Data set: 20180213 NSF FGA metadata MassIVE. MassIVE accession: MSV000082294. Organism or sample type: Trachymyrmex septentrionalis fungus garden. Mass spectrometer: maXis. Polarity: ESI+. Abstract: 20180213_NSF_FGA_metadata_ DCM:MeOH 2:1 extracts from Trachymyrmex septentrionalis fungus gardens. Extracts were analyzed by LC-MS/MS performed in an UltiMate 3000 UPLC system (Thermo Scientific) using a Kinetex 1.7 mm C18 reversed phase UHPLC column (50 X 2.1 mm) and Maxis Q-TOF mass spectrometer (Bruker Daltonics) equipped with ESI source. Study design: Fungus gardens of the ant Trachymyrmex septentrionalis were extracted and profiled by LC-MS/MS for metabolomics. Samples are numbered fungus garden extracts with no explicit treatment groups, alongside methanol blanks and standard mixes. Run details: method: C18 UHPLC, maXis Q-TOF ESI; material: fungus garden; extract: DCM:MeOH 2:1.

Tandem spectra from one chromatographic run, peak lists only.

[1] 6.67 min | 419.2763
121.1075   12
131.0889   17
204.1076   12
221.1030   13
241.1931   19
242.2025   12
269.0341   14
329.2136   12
361.2427   13
419.2766   100

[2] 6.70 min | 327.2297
119.0827   10
191.0771   8
207.9757   3
242.2481   5
247.1359   6
267.1225   10
269.1998   8
308.3179   9
311.1564   8
327.2281   100

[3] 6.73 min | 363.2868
123.1122   16
143.0870   20
145.0643   15
152.9595   17
199.9637   12
250.1087   13
271.1059   18
276.9045   16
315.1842   17
363.2870   100

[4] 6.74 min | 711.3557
131.0834   16
173.1271   21
184.0738   29
199.1102   18
217.1252   100
235.1313   17
277.1442   32
457.2131   17
709.4681   20
711.3558   77

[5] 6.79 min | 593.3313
184.0780   4
252.0449   3
277.1093   3
297.6818   4
393.3539   3
411.3566   3
412.3745   3
429.3629   3
518.2065   3
593.3306   100

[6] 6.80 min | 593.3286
109.1015   18
122.0576   10
133.1032   15
254.0760   11
277.0291   11
394.3293   11
454.4572   14
478.2214   11
533.3016   11
593.3235   100

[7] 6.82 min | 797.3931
184.0743   52
187.0837   21
197.1316   17
243.1412   79
303.1588   57
381.1899   18
565.2299   19
795.3719   18
795.5504   29
797.3912   100

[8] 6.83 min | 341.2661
95.0520   18
97.0677   17
107.0834   9
135.1083   11
174.8454   8
203.9678   4
263.2746   11
341.2656   100

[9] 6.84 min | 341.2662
105.0697   12
132.1049   16
155.0134   6
157.0800   8
197.1195   8
201.0908   12
267.1222   7
341.2656   100

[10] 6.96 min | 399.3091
97.0542   4
107.0843   5
135.1227   4
144.0633   6
165.0630   4
171.1138   4
184.0732   10
187.1358   4
249.0651   4
399.3068   100

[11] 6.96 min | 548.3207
129.0561   16
161.1310   16
207.1384   21
217.1416   17
234.1471   51
235.1556   25
294.1735   29
376.1997   17
488.2875   23
548.3181   100

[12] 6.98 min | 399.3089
117.9982   5
124.9981   4
125.9930   4
165.1656   3
184.0674   15
185.0746   3
199.1492   4
221.0626   8
319.1384   6
399.3054   100

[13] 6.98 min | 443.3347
116.0552   8
163.0153   9
165.0943   10
191.1056   10
199.1102   8
206.1984   10
209.1312   10
230.2081   9
285.2207   8
443.3315   100

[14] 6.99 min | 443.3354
97.1008   6
133.1021   7
148.1139   6
163.0140   6
191.1861   12
201.1624   7
226.1410   9
297.2191   6
320.9330   7
443.3335   100

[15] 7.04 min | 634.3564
97.9939   14
203.1595   15
260.1679   52
320.1841   23
463.2092   17
514.2892   16
574.3311   59
575.3290   14
631.4111   18
634.3608   100

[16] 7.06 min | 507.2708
138.0576   5
175.0966   5
217.1909   5
267.1856   5
295.1329   5
344.7963   5
357.0654   5
437.3023   5
443.3551   5
507.2690   100

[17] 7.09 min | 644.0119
331.2233   25
407.3323   23
453.3310   100
500.3678   18
554.2471   33
555.2581   52
568.8538   20
581.2401   21
591.2165   21
641.2482   23

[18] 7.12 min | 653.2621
494.2231   10
551.2292   10
561.2383   10
566.2543   100
567.2516   27
575.2306   17
593.2358   35
621.2325   12
622.2402   16
653.2668   39

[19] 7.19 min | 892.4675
105.0680   10
254.2237   11
292.2157   10
712.3801   11
720.2919   12
772.4261   12
832.4315   16
833.3486   11
833.4449   14
892.4698   100

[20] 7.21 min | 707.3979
113.0927   4
181.0444   5
184.0734   13
245.2258   4
279.1562   5
291.1500   4
360.2295   5
505.3954   8
705.4923   5
707.3943   100

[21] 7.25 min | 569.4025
114.8757   7
184.0606   7
248.0635   7
251.1463   8
253.1664   6
368.3620   6
508.8364   9
521.1973   6
567.3754   13
569.4050   100

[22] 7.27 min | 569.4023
95.0915   12
137.0564   8
205.0533   8
235.0607   8
279.1440   12
339.2826   9
376.2637   12
549.2814   9
567.4222   10
569.4011   100

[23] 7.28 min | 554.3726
123.1204   7
184.0717   18
201.1590   9
305.1719   7
313.2000   7
331.2139   11
340.3228   14
497.2731   17
506.2963   7
554.3719   100

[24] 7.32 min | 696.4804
163.1488   5
184.0735   100
185.0747   12
664.4499   7
694.4839   5

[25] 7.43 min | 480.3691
121.0661   17
140.0770   32
165.0891   31
168.0673   100
188.1585   17
199.1094   16
376.3309   20
383.3193   15
477.3346   57
478.3330   27

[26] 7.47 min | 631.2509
208.0635   19
242.1371   17
537.2224   100
538.2285   48
555.2339   60
556.2405   19
581.2248   44
587.2825   19
613.2523   26
631.2571   48

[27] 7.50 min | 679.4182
125.1307   2
184.0756   4
323.1928   2
324.1972   3
379.1378   2
384.2211   2
594.2520   2
677.4061   3
677.4647   3
679.4178   100

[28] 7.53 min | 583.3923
145.1095   6
162.0635   7
276.1105   6
289.0724   7
447.2835   6
558.0047   8
566.4435   7
581.2197   6
581.3943   7
583.3941   100

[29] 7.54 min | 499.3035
148.1277   3
163.1434   5
165.0869   10
179.1892   3
181.1191   12
182.1255   3
236.1265   5
253.1753   11
325.2288   7
499.3022   100

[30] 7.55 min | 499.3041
100.9898   7
159.1150   6
165.0877   49
179.1555   6
180.1114   5
181.1187   15
208.1353   10
236.1288   22
319.2188   6
499.3031   100

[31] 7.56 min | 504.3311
121.0251   14
147.0828   12
165.0896   13
205.1257   19
207.1021   12
236.1252   17
268.1817   11
332.1764   14
392.1953   33
504.3288   100

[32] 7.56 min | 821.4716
132.0999   6
184.0735   100
185.0763   32
199.1462   7
467.3763   8
493.3877   10
619.2950   7
817.5718   7
819.5640   7
821.4691   59

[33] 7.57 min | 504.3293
133.0694   10
150.1243   9
181.1240   30
197.0772   23
236.1282   22
392.2067   28
393.2006   11
501.3479   12
502.3320   10
504.3318   100

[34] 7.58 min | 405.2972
135.1100   10
147.1213   9
183.1201   11
234.1941   9
295.2191   14
329.0125   10
345.2770   91
346.2725   43
403.2557   13
405.2976   100

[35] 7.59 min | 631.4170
135.0790   12
298.0892   12
316.1535   9
337.0383   9
404.1038   11
426.4010   10
469.1162   10
581.2037   9
581.2296   12
631.4096   100

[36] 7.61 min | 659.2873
122.0603   9
184.0724   13
274.1464   10
573.2515   16
574.2593   9
582.2346   8
583.2463   8
629.2291   8
638.3333   8
659.2834   100

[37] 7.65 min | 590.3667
280.1545   7
459.2172   6
461.2350   9
492.2503   7
505.2274   14
530.3462   10
533.2550   100
534.2598   16
588.3569   8
590.3652   17

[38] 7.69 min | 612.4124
132.1422   6
141.1177   5
241.1870   5
252.2714   5
341.2541   5
447.2982   5
540.2532   5
609.2679   8
610.2695   18
612.4158   100

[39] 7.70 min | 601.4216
233.1742   31
331.2168   29
389.2539   100
446.2850   24
447.2966   65
448.2918   24
505.3389   79
506.3355   25
543.3838   29
598.4360   32

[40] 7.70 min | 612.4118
175.1364   4
261.2210   7
282.1702   5
411.3614   6
447.2966   5
467.7591   5
609.2640   5
610.2688   6
610.3986   7
612.4117   100

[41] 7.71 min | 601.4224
117.0911   57
175.1393   57
233.1837   42
389.2500   47
447.2896   100
448.3176   40
505.3302   48
543.3799   61
544.3696   46
563.3859   54

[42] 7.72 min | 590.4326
117.0898   72
157.1219   83
411.3622   75
470.3239   52
479.2182   62
530.3426   79
531.4099   44
533.2517   100
588.3445   79
588.3932   46

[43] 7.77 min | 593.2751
460.2204   5
461.2248   4
531.2421   8
533.2570   40
534.2554   18
564.2286   4
565.2895   6
591.2599   78
591.3494   6
593.2740   100

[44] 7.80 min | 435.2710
109.0638   20
112.0859   23
147.1153   21
171.1194   27
196.0343   19
270.1859   19
303.2426   17
323.1498   19
379.2037   17
435.2703   100

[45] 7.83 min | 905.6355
175.1493   60
184.0740   41
187.1483   55
191.1404   38
249.1482   44
405.3143   70
423.3315   55
451.3202   100
469.3306   63
485.3517   51

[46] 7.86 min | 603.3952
187.1122   9
249.1359   10
325.2128   17
389.2055   10
411.3639   9
431.2472   10
491.2710   19
526.3777   9
543.3774   15
603.4014   100

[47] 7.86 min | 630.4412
175.1322   44
184.0742   58
308.1496   81
371.2406   47
447.2986   58
487.3240   67
505.3306   90
561.3857   44
563.3768   100
573.4218   45

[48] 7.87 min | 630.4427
117.0909   67
157.1226   73
175.1318   58
313.1982   46
389.2501   100
447.2910   67
505.3393   63
506.3371   37
563.3693   49
572.3806   44

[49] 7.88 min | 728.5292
167.1469   56
184.0722   41
276.2312   100
277.2121   23
294.2366   27
364.3232   26
548.4630   60
571.4686   25
725.4902   23
726.5251   46

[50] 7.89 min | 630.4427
155.1048   31
157.1221   47
175.1320   59
331.2107   30
389.2491   100
447.2931   96
448.2933   47
505.3302   44
520.2888   34
563.3824   35

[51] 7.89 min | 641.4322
117.0901   5
173.0773   3
390.2539   4
424.3274   4
447.2930   7
448.2985   3
565.2426   3
639.2892   10
639.4070   4
641.4334   100

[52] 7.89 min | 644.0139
184.0741   8
641.4374   100
641.9377   99
642.4399   54

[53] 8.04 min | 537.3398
149.0578   23
195.0615   42
214.0842   28
293.1767   22
477.3154   80
478.3130   24
535.2577   21
535.3226   30
535.4846   28
537.3414   100

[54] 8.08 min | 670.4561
361.2101   3
371.2304   3
393.1289   4
430.2963   3
447.2888   6
571.4880   4
575.4997   5
608.1441   4
622.0231   7
670.4568   100

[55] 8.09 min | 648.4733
157.1248   25
189.0494   19
393.3530   17
474.2895   21
478.2844   20
500.3882   18
568.4050   24
590.3967   100
645.4553   25
646.4448   47

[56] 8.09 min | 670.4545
123.1176   3
191.0231   4
221.1164   3
311.1462   6
500.3485   4
505.3337   3
575.4931   5
622.0338   9
668.4684   4
670.4553   100

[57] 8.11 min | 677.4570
184.0800   8
431.4447   7
564.2715   5
617.3955   16
645.3707   5
645.4348   35
646.3572   5
646.4379   13
646.4775   6
677.4620   100

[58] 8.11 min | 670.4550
175.1369   4
265.1573   4
311.1727   4
313.2717   4
393.1271   5
396.2841   5
575.5107   5
622.0352   7
623.0476   4
670.4509   100

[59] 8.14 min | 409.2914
107.0840   14
109.0980   15
182.1129   14
185.1429   15
187.1138   15
227.1484   14
297.1651   100
298.1674   24
338.2851   15
409.2925   82

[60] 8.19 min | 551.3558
139.0738   23
167.0727   58
185.0823   98
227.0960   9
379.2095   19
439.2210   17
491.3303   28
492.3416   15
549.3418   11
551.3592   100

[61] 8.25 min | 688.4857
175.1311   42
233.1757   57
291.2156   46
389.2452   90
390.2520   48
447.2863   100
448.2983   37
505.3269   34
563.3803   88
621.4188   33

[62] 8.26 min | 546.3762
137.0595   13
165.0525   14
183.0634   22
225.0771   11
374.2241   14
434.2460   39
494.0035   9
544.3625   31
544.4454   10
546.3702   100

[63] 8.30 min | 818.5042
184.0732   83
185.0734   13
289.1004   4
332.1866   29
333.1915   9
479.3672   5
686.4486   4
757.5164   8
758.4737   13
818.4996   100

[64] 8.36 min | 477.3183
122.1018   15
153.0539   34
197.0339   16
207.1359   14
234.2275   14
241.1782   16
326.7965   14
365.1932   44
427.3630   19
477.3165   100

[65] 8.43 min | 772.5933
184.0738   100
257.2273   6
274.2532   12
275.2374   16
292.2646   11
300.2935   16
310.2784   6
574.5065   8
592.5375   6
756.5501   7

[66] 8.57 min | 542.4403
95.0506   9
128.0697   16
140.0698   100
141.0515   12
158.0816   94
176.0920   53
366.3743   11
524.4319   43
525.4325   25
542.4448   65

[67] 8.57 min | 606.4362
177.0879   22
217.1237   58
235.1320   32
258.1497   48
276.1597   100
277.1607   28
322.1650   49
336.1845   54
434.2888   56
606.4337   45

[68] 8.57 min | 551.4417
151.1232   33
179.1218   35
197.1276   50
225.1249   100
243.1311   50
309.2490   37
337.2538   46
355.2596   53
439.3092   34
551.4391   38

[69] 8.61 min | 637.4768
145.0289   26
177.0546   100
178.0580   22
223.1434   23
269.1479   24
353.2029   11
381.2716   30
423.2823   17
465.3336   10
577.4480   12

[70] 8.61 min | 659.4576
195.1024   8
223.1440   7
239.0959   8
353.2047   11
465.3350   9
547.3309   17
599.4432   20
600.4453   7
657.4328   100
659.4556   81

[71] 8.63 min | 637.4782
177.0543   100
178.0571   18
223.1437   45
251.1401   35
269.1482   36
381.2746   39
423.2844   43
441.2983   25
465.3303   22
577.4578   22

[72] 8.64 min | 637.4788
223.1446   96
251.1388   41
269.1492   95
353.2061   42
363.2686   51
381.2769   100
423.2883   56
465.3314   58
553.4187   33
577.4597   60

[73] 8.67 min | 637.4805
177.0525   47
223.1439   100
269.1483   46
279.1338   25
353.2102   25
381.2755   62
391.2566   28
465.3331   64
466.3368   22
577.4529   48

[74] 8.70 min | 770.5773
105.0729   26
184.0725   59
278.2499   43
290.2473   100
291.2401   23
308.2592   30
392.3501   20
572.5038   28
590.5136   33
591.5162   22

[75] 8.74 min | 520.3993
149.0941   26
190.1220   14
191.1057   47
232.1297   19
250.1437   100
251.1459   21
278.1376   38
296.1492   32
408.2704   18
520.3972   60

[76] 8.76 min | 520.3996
149.0964   7
190.1248   10
191.1098   23
232.1349   8
250.1450   100
251.1482   14
278.1370   22
296.1482   21
408.2728   11
520.3985   33

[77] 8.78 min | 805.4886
163.1135   20
184.0760   16
415.1761   100
416.1774   28
471.2391   95
472.2440   30
527.3030   69
528.3093   22
529.3044   10
563.2281   26

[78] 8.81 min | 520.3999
109.0636   13
149.0951   22
173.0970   20
190.1223   15
191.1090   59
232.1376   14
250.1444   100
296.1515   27
408.2766   13
520.3952   36

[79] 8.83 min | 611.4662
193.0488   8
221.0450   11
238.0667   8
241.0766   8
274.2072   6
368.2040   6
405.3587   6
423.3609   100
424.3607   22
425.3719   7

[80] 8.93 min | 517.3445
117.0340   8
147.1195   8
166.0215   7
251.0458   52
307.1086   61
308.1090   11
309.1049   11
363.1721   100
364.1842   13
517.3498   8

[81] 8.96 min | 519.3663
240.1849   11
253.1767   14
307.1044   11
347.2855   11
354.3743   13
407.2396   35
408.2449   17
458.3269   12
517.3774   21
519.3680   100

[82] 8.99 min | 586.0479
95.0892   14
109.0535   14
124.0751   17
137.0655   19
147.1196   13
155.0702   13
496.0074   16
536.4279   15
558.0204   100
559.0144   26

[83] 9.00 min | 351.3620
109.1008   8
137.1345   12
140.0608   9
143.0590   8
156.1411   6
298.3047   9
319.1495   9
349.1778   26
351.3654   100

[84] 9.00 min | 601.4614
146.0605   38
173.0695   34
177.0871   100
193.1208   37
216.0652   46
217.0663   24
233.0905   24
337.2333   27
412.3542   18
455.3351   19

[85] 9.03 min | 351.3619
95.0850   38
111.1191   36
133.1126   31
209.2030   38
270.2818   44
279.1720   37
294.1648   28
332.1298   25
349.1826   100
351.3582   50

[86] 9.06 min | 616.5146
135.1149   52
137.0606   60
154.0885   100
168.1017   53
204.1273   63
427.1078   42
539.9974   49
566.4730   78
567.4909   40
596.5015   62

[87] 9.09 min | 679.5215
234.1146   10
265.1200   13
335.1963   100
336.1995   20
391.2615   27
465.2963   12
465.3321   33
595.4695   12
677.4684   25
679.5114   15

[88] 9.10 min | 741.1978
149.0423   27
221.0816   24
225.0437   20
281.0501   50
299.0618   100
326.9619   21
341.0133   24
355.0694   27
359.0277   25
415.0352   33

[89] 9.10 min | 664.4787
260.1235   14
278.1383   13
306.1286   16
316.1918   14
380.1967   19
440.2237   31
492.3341   17
552.3470   48
553.3518   28
664.4773   100

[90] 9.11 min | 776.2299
184.0736   100
281.0490   11
285.0162   8
286.0150   7
299.0605   13
355.0711   22
357.0757   20
359.0319   12
371.0948   14
759.5624   10

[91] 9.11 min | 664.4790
234.1494   26
260.1320   36
278.1400   52
290.2103   55
306.1431   23
396.2382   31
440.2404   32
552.3530   78
662.5141   26
664.4755   100

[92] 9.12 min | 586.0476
95.0883   19
107.0847   20
156.0987   21
274.9382   18
349.9590   17
393.9630   21
413.9949   18
558.0172   100
559.0200   33
586.0472   42

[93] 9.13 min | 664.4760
234.1501   13
278.1400   21
334.2021   11
380.2068   18
440.2275   17
492.3333   17
552.3570   71
553.3561   26
662.4929   11
664.4760   100

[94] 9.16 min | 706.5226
306.1404   14
352.1358   19
436.2681   17
438.2944   13
482.2723   50
483.2772   16
484.2802   19
594.4025   76
595.4040   19
706.5205   100

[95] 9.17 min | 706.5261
306.1339   23
324.1462   25
352.1414   22
370.1508   10
436.2705   15
464.2637   17
482.2773   42
594.4024   63
595.4023   17
706.5267   100

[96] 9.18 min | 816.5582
184.0785   10
283.1163   13
293.1717   7
362.2056   7
704.4232   9
756.5441   17
757.5396   10
814.5338   47
815.0343   27
816.5585   100

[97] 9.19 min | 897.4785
163.1118   25
217.1051   16
415.1747   24
563.2269   100
564.2316   28
565.2254   16
619.2980   52
620.2982   27
675.3542   61
676.3621   30

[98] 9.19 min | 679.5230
279.1369   31
335.1974   32
336.2030   19
353.2090   19
391.2586   100
392.2570   15
409.2713   26
465.3337   25
595.4725   17
677.4221   12

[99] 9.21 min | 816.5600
184.0756   34
281.1047   28
283.0731   25
293.1795   62
362.1660   84
380.1733   30
756.5361   55
814.5539   70
814.9850   34
815.0379   100

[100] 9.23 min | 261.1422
96.0883   100
161.1415   96
184.1038   67
217.1558   70
259.1964   50
